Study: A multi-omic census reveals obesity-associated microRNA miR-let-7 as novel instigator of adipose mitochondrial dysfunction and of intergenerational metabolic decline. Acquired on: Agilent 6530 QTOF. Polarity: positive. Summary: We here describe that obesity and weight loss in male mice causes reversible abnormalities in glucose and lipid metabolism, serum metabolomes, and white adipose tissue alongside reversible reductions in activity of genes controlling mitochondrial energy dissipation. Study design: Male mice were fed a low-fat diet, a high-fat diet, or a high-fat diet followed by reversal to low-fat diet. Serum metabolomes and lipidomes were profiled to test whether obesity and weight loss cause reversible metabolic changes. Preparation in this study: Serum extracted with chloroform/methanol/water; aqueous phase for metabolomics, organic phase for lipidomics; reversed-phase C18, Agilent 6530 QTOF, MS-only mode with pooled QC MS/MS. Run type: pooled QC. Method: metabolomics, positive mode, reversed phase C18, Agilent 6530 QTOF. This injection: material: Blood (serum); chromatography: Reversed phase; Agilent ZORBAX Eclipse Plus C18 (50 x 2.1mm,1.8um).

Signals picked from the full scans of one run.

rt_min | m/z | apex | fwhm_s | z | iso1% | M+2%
8.45 | 579.931 | 9.6e2 | 7 | - | - | -
8.45 | 459.287 | 9.4e2 | 3 | - | - | -
8.45 | 394.342 | 7.4e2 | 2 | - | - | -
8.45 | 719.449 | 7.4e2 | 5 | - | - | -
8.45 | 385.371 | 7.1e2 | 2 | - | - | -
8.45 | 396.453 | 6.7e2 | 2 | - | - | -
8.46 | 122.093 | 2.5e3 | 50 | - | - | -
8.46 | 601.434 | 1.3e3 | 4 | - | - | -
8.46 | 407.203 | 8.4e2 | 8 | - | - | -
8.46 | 371.161 | 7.3e2 | 6 | - | - | -
8.46 | 722.502 | 1.3e3 | 13 | - | - | -
8.46 | 579.422 | 1.1e3 | 7 | - | - | -
8.46 | 418.302 | 8.7e2 | 6 | - | - | -
8.46 | 178.121 | 8.0e2 | 4 | - | - | -
8.46 | 601.945 | 7.3e2 | 3 | - | - | -
8.46 | 603.916 | 6.2e2 | 5 | - | - | -
8.46 | 487.170 | 6.2e2 | 4 | - | - | -
8.47 | 557.413 | 1.3e3 | 10 | - | - | -
8.47 | 298.349 | 8.3e2 | 4 | - | - | -
8.47 | 383.210 | 8.1e2 | 5 | - | - | -
8.47 | 942.720 | 6.3e2 | 4 | - | - | -
8.47 | 1011.668 | 6.3e2 | 9 | - | - | -
8.47 | 177.112 | 5.9e2 | 5 | - | - | -
8.49 | 273.168 | 1.2e3 | 10 | - | - | -
8.49 | 128.151 | 9.4e2 | 16 | - | - | -
8.49 | 392.282 | 6.0e2 | 3 | - | - | -
8.50 | 447.345 | 2.8e3 | 68 | - | - | -
8.50 | 352.338 | 9.1e2 | 9 | - | - | -
8.50 | 767.531 | 7.0e2 | 13 | - | - | -
8.50 | 335.219 | 9.5e2 | 6 | - | - | -
8.50 | 410.471 | 9.5e2 | 2 | - | - | -
8.50 | 634.450 | 8.9e2 | 13 | - | - | -
8.50 | 369.240 | 8.2e2 | 4 | - | - | -
8.50 | 173.078 | 7.9e2 | 2 | - | - | -
8.50 | 984.718 | 6.8e2 | 8 | - | - | -
8.50 | 117.102 | 6.4e2 | 6 | - | - | -
8.50 | 104.958 | 6.3e2 | 5 | - | - | -
8.51 | 480.235 | 2.3e3 | 67 | - | - | -
8.51 | 195.124 | 1.2e3 | 15 | - | - | -
8.51 | 471.263 | 1.2e3 | 4 | - | - | -
8.51 | 305.170 | 1.1e3 | 2 | - | - | -
8.51 | 135.003 | 1.0e3 | 9 | - | - | -
8.51 | 456.305 | 8.8e2 | 4 | - | - | -
8.51 | 904.689 | 6.6e2 | 8 | - | - | -
8.52 | 383.200 | 7.6e2 | 4 | - | - | -
8.52 | 1000.697 | 6.4e2 | 4 | - | - | -
8.52 | 678.477 | 1.0e3 | 22 | - | - | -
8.52 | 459.281 | 8.8e2 | 4 | - | - | -
8.52 | 239.148 | 8.6e2 | 8 | - | - | -
8.52 | 579.914 | 7.7e2 | 3 | - | - | -
8.52 | 581.902 | 7.7e2 | 4 | - | - | -
8.52 | 332.204 | 6.4e2 | 8 | - | - | -
8.53 | 147.110 | 8.5e2 | 7 | - | - | -
8.53 | 450.329 | 7.6e2 | 3 | - | - | -
8.53 | 421.548 | 6.7e2 | 3 | - | - | -
8.53 | 916.417 | 6.1e2 | 20 | - | - | -
8.53 | 515.875 | 5.9e2 | 3 | - | - | -
8.53 | 85.102 | 2.9e3 | 71 | - | - | -
8.53 | 271.186 | 2.7e3 | 3 | - | - | -
8.53 | 104.037 | 7.7e2 | 11 | - | - | -
8.53 | 116.105 | 7.1e2 | 12 | - | - | -
8.53 | 329.197 | 6.9e2 | 5 | - | - | -
8.54 | 257.305 | 1.1e3 | 6 | - | - | -
8.54 | 106.086 | 6.7e2 | 2 | - | - | -
8.54 | 901.442 | 6.1e2 | 3 | - | - | -
8.54 | 227.129 | 2.1e3 | 3 | - | - | -
8.54 | 249.206 | 2.0e3 | 4 | - | - | -
8.54 | 426.315 | 1.1e3 | 13 | - | - | -
8.54 | 270.980 | 8.1e2 | 17 | - | - | -
8.54 | 922.789 | 7.9e2 | 8 | - | - | -
8.54 | 1042.793 | 7.9e2 | 17 | - | - | -
8.54 | 394.332 | 6.7e2 | 3 | - | - | -
8.54 | 275.276 | 6.3e2 | 3 | - | - | -
8.54 | 535.899 | 5.9e2 | 8 | - | - | -
8.55 | 663.451 | 9.4e2 | 13 | - | - | -
8.55 | 469.422 | 9.3e2 | 2 | - | - | -
8.55 | 383.208 | 7.2e2 | 5 | - | - | -
8.55 | 664.451 | 6.7e2 | 9 | - | - | -
8.55 | 309.131 | 6.6e2 | 10 | - | - | -
8.55 | 723.506 | 6.3e2 | 17 | - | - | -
8.55 | 369.238 | 6.1e2 | 2 | - | - | -
8.55 | 502.169 | 6.1e2 | 9 | - | - | -
8.55 | 100.184 | 1.3e3 | 9 | - | - | -
8.55 | 985.715 | 6.3e2 | 10 | - | - | -
8.56 | 59.061 | 1.9e3 | 18 | - | - | -
8.56 | 435.332 | 1.4e3 | 9 | - | - | -
8.56 | 535.400 | 1.2e3 | 9 | - | - | -
8.56 | 356.348 | 6.1e2 | 12 | - | - | -
8.56 | 471.272 | 1.3e3 | 3 | - | - | -
8.56 | 102.211 | 7.4e2 | 2 | - | - | -
8.56 | 270.313 | 6.3e2 | 9 | - | - | -
8.57 | 443.309 | 1.4e3 | 3 | - | - | -
8.57 | 294.183 | 1.3e3 | 8 | - | - | -
8.57 | 448.351 | 1.0e3 | 16 | - | - | -
8.57 | 108.075 | 8.6e2 | 10 | - | - | -
8.57 | 999.703 | 8.0e2 | 9 | - | - | -
8.57 | 341.268 | 7.1e2 | 6 | - | - | -
8.57 | 327.195 | 6.8e2 | 2 | - | - | -
8.57 | 1008.737 | 6.7e2 | 3 | - | - | -
8.57 | 503.145 | 5.9e2 | 6 | - | - | -
8.57 | 387.233 | 5.9e2 | 2 | - | - | -
8.57 | 1014.688 | 5.8e2 | 5 | - | - | -
8.58 | 257.302 | 1.3e3 | 3 | - | - | -
8.58 | 294.180 | 1.1e3 | 5 | - | - | -
8.58 | 331.209 | 1.0e3 | 6 | - | - | -
8.58 | 487.167 | 8.1e2 | 15 | - | - | -
8.58 | 378.901 | 8.1e2 | 7 | - | - | -
8.58 | 481.240 | 8.0e2 | 8 | - | - | -
8.58 | 92.933 | 7.5e2 | 13 | - | - | -
8.58 | 418.308 | 8.2e2 | 4 | - | - | -
8.58 | 337.230 | 7.5e2 | 5 | - | - | -
8.58 | 370.248 | 6.8e2 | 4 | - | - | -
8.59 | 100.156 | 2.4e3 | 36 | - | - | -
8.59 | 261.131 | 1.7e3 | 18 | - | - | -
8.59 | 435.335 | 1.4e3 | 23 | - | - | -
8.59 | 473.273 | 1.1e3 | 5 | - | - | -
8.59 | 459.283 | 1.0e3 | 5 | - | - | -
8.59 | 513.387 | 9.9e2 | 10 | - | - | -
8.59 | 298.349 | 9.3e2 | 9 | - | - | -
8.59 | 424.490 | 8.6e2 | 2 | - | - | -
8.59 | 810.566 | 6.9e2 | 3 | - | - | -
8.59 | 424.363 | 6.3e2 | 6 | - | - | -
8.59 | 455.300 | 2.7e3 | 16 | - | - | -
8.59 | 838.838 | 1.0e3 | 18 | - | - | -
8.59 | 509.277 | 7.4e2 | 3 | - | - | -
8.59 | 392.281 | 6.9e2 | 2 | - | - | -
8.60 | 340.359 | 2.7e3 | 40 | - | - | -
8.60 | 501.164 | 1.5e3 | 12 | - | - | -
8.60 | 363.214 | 1.0e3 | 4 | - | - | -
8.60 | 149.125 | 9.1e2 | 2 | - | - | -
8.60 | 716.123 | 8.0e2 | 18 | - | - | -
8.60 | 108.078 | 7.3e2 | 14 | - | - | -
8.60 | 131.162 | 7.0e2 | 14 | - | - | -
8.60 | 143.959 | 6.8e2 | 6 | - | - | -
8.60 | 179.129 | 5.9e2 | 17 | - | - | -
8.60 | 513.396 | 1.2e3 | 2 | - | - | -
8.60 | 229.272 | 1.1e3 | 11 | - | - | -
8.60 | 407.210 | 1.0e3 | 6 | - | - | -
8.60 | 491.369 | 7.9e2 | 7 | - | - | -
8.60 | 173.078 | 7.8e2 | 3 | - | - | -
8.61 | 365.279 | 6.6e2 | 2 | - | - | -
8.61 | 159.025 | 1.0e3 | 6 | - | - | -
8.61 | 922.779 | 7.3e2 | 3 | - | - | -
8.61 | 916.423 | 5.9e2 | 2 | - | - | -
8.62 | 944.992 | 1.2e3 | 9 | - | - | -
8.62 | 895.485 | 7.8e2 | 6 | - | - | -
8.62 | 270.975 | 6.7e2 | 3 | - | - | -
8.62 | 565.322 | 6.4e2 | 2 | - | - | -
8.63 | 405.299 | 2.3e3 | 24 | - | - | -
8.63 | 391.289 | 2.0e3 | 3 | - | - | -
8.63 | 150.027 | 1.2e3 | 9 | - | - | -
8.63 | 100.185 | 1.2e3 | 2 | - | - | -
8.63 | 64.102 | 8.2e2 | 13 | - | - | -
8.63 | 584.468 | 7.8e2 | 7 | - | - | -
8.63 | 628.492 | 7.6e2 | 3 | - | - | -
8.63 | 458.282 | 1.8e3 | 23 | - | - | -
8.63 | 124.087 | 1.3e3 | 8 | - | - | -
8.63 | 343.291 | 7.1e2 | 5 | - | - | -
8.63 | 941.711 | 6.7e2 | 4 | - | - | -
8.63 | 450.316 | 6.7e2 | 3 | - | - | -
8.63 | 212.128 | 5.8e2 | 3 | - | - | -
8.64 | 143.960 | 8.3e2 | 11 | - | - | -
8.64 | 102.209 | 8.1e2 | 7 | - | - | -
8.64 | 767.530 | 6.9e2 | 15 | - | - | -
8.64 | 473.266 | 9.7e2 | 2 | - | - | -
8.64 | 274.271 | 9.3e2 | 2 | - | - | -
8.64 | 365.274 | 7.5e2 | 3 | - | - | -
8.64 | 102.081 | 7.0e2 | 6 | - | - | -
8.64 | 723.498 | 6.8e2 | 3 | - | - | -
8.65 | 435.330 | 1.6e3 | 2 | - | - | -
8.65 | 393.293 | 7.9e2 | 3 | - | - | -
8.65 | 469.415 | 1.8e3 | 5 | - | - | -
8.65 | 147.078 | 1.4e3 | 7 | - | - | -
8.65 | 540.443 | 1.4e3 | 3 | 1 | 30 | -
8.65 | 349.240 | 9.8e2 | 1 | - | - | -
8.65 | 178.122 | 9.5e2 | 8 | - | - | -
8.65 | 343.296 | 7.7e2 | 4 | - | - | -
8.66 | 158.154 | 1.2e3 | 32 | - | - | -
8.66 | 284.329 | 9.5e2 | 2 | - | - | -
8.66 | 360.341 | 8.1e2 | 6 | - | - | -
8.66 | 118.122 | 6.7e2 | 3 | - | - | -
8.66 | 273.167 | 1.3e3 | 6 | - | - | -
8.66 | 496.420 | 1.1e3 | 11 | - | - | -
8.66 | 810.561 | 9.8e2 | 11 | - | - | -
8.66 | 459.288 | 8.7e2 | 5 | - | - | -
8.66 | 131.164 | 7.6e2 | 3 | - | - | -
8.66 | 116.107 | 7.2e2 | 5 | - | - | -
8.67 | 408.366 | 9.7e2 | 10 | - | - | -
8.67 | 367.230 | 9.2e2 | 2 | - | - | -
8.67 | 486.194 | 5.9e2 | 4 | - | - | -
8.68 | 452.394 | 1.2e3 | 8 | - | - | -
8.68 | 364.335 | 7.3e2 | 5 | - | - | -
8.68 | 922.783 | 6.2e2 | 2 | 1 | 51 | -
8.68 | 213.111 | 5.8e2 | 2 | - | - | -
8.68 | 385.288 | 7.0e2 | 12 | - | - | -
8.69 | 383.205 | 2.5e3 | 5 | - | - | -
8.69 | 566.893 | 1.6e3 | 3 | - | - | -
8.69 | 438.503 | 1.4e3 | 4 | - | - | -
8.69 | 663.453 | 1.0e3 | 12 | - | - | -
8.69 | 1011.674 | 8.6e2 | 6 | 1 | 76 | -
